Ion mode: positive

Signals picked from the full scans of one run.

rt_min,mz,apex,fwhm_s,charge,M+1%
0.97,304.160,2.7e1,4,-,-
0.97,1241.208,2.5e1,5,-,-
0.97,143.041,2.3e1,8,-,-
0.97,105.114,1.5e1,8,-,-
0.98,169.018,5.6e1,3,-,-
0.98,519.008,3.4e1,3,-,-
0.98,625.072,3.3e1,5,-,-
0.98,861.132,3.3e1,3,-,-
0.98,565.059,2.9e1,4,-,-
0.98,758.999,2.6e1,3,-,-
0.99,222.951,3.2e1,4,-,-
0.99,995.064,2.6e1,3,-,-
0.99,744.070,1.1e1,4,-,-
1.00,652.944,2.2e1,2,-,-
1.00,1337.177,2.1e1,3,-,-
1.00,1581.284,1.4e1,4,-,-
1.01,843.162,2.5e1,4,-,-
1.01,874.107,2.3e1,8,-,-
1.01,501.043,2.2e1,3,-,-
1.01,457.023,1.8e1,3,-,-
1.01,385.095,1.6e1,6,-,-
1.01,184.080,1.6e1,4,-,-
1.01,1315.186,1.2e1,3,-,-
1.02,519.019,3.9e1,6,-,-
1.02,897.096,2.8e1,4,-,-
1.02,145.053,1.5e1,3,-,-
1.03,210.948,2.5e1,3,-,-
1.05,805.191,3.7e1,4,-,-
1.05,509.047,2.0e1,3,-,-
1.06,738.157,2.8e1,5,-,-
1.06,455.105,2.3e1,3,-,-
1.06,525.161,1.2e1,4,-,-
1.07,133.068,1.9e1,4,-,-
1.08,115.046,1.8e1,9,-,-
1.09,145.057,1.4e1,5,-,-
1.10,233.989,1.0e1,6,-,-
1.11,286.926,1.1e1,4,-,-
1.11,115.039,1.0e1,4,-,-
1.12,276.003,2.7e1,3,-,-
1.12,276.128,1.7e1,3,-,-
1.12,169.015,1.0e1,5,-,-
1.12,205.957,1.8e1,3,-,-
1.12,531.075,1.6e1,4,-,-
1.13,141.965,1.6e1,2,-,-
1.13,105.117,1.0e1,3,-,-
1.13,836.122,1.0e1,3,-,-
1.14,611.073,1.6e1,3,-,-
1.15,123.049,5.1e1,14,-,-
1.15,366.118,1.0e1,7,-,-
1.15,143.956,1.0e1,4,-,-
1.15,359.932,9.1e0,5,-,-
1.16,143.044,1.6e1,2,-,-
1.17,165.058,5.1e1,14,-,-
1.17,230.997,4.6e1,5,-,-
1.17,463.062,1.6e1,3,-,-
1.17,104.069,1.2e1,5,-,-
1.18,393.991,1.5e1,6,-,-
1.18,102.056,2.0e1,3,-,-
1.18,133.063,1.7e1,4,-,-
1.18,557.123,1.6e1,3,-,-
1.19,455.103,1.3e1,4,-,-
1.19,426.017,1.2e1,3,-,-
1.20,543.143,5.4e1,4,-,-
1.20,138.061,1.2e1,5,-,-
1.21,102.097,1.5e1,5,-,-
1.22,383.091,5.9e1,4,-,-
1.22,325.053,4.9e1,5,-,-
1.22,363.008,4.9e1,4,-,-
1.22,453.010,1.2e1,3,-,-
1.22,152.060,9.1e0,5,-,-
1.23,490.184,1.6e1,7,-,-
1.23,589.079,2.5e1,9,-,-
1.23,150.065,1.5e1,7,-,-
1.23,116.039,1.0e1,8,-,-
1.24,139.008,3.6e1,6,-,-
1.24,588.084,2.1e1,5,-,-
1.26,145.053,1.4e1,6,-,-
1.27,476.178,1.4e1,4,-,-
1.27,147.036,1.2e1,3,-,-
1.27,106.056,9.1e0,3,-,-
1.29,383.087,5.0e1,4,-,-
1.29,263.964,1.7e1,3,-,-
1.29,143.033,1.3e1,5,-,-
1.30,169.017,1.0e1,4,-,-
1.31,152.062,5.9e1,4,-,-
1.31,543.130,4.1e1,3,-,-
1.32,115.045,2.7e1,6,-,-
1.32,101.026,1.3e1,7,-,-
1.33,136.066,4.8e1,4,-,-
1.33,365.102,3.7e1,6,-,-
1.33,189.042,3.0e1,9,-,-
1.33,130.093,3.0e1,2,-,-
1.33,138.061,1.0e1,5,-,-
1.34,383.093,3.7e1,6,-,-
1.35,437.991,2.3e1,3,-,-
1.35,451.983,1.4e1,6,-,-
1.35,155.014,9.1e0,4,-,-
1.36,102.090,1.5e1,4,-,-
1.37,157.017,3.3e1,9,-,-
1.37,166.064,1.4e1,4,-,-
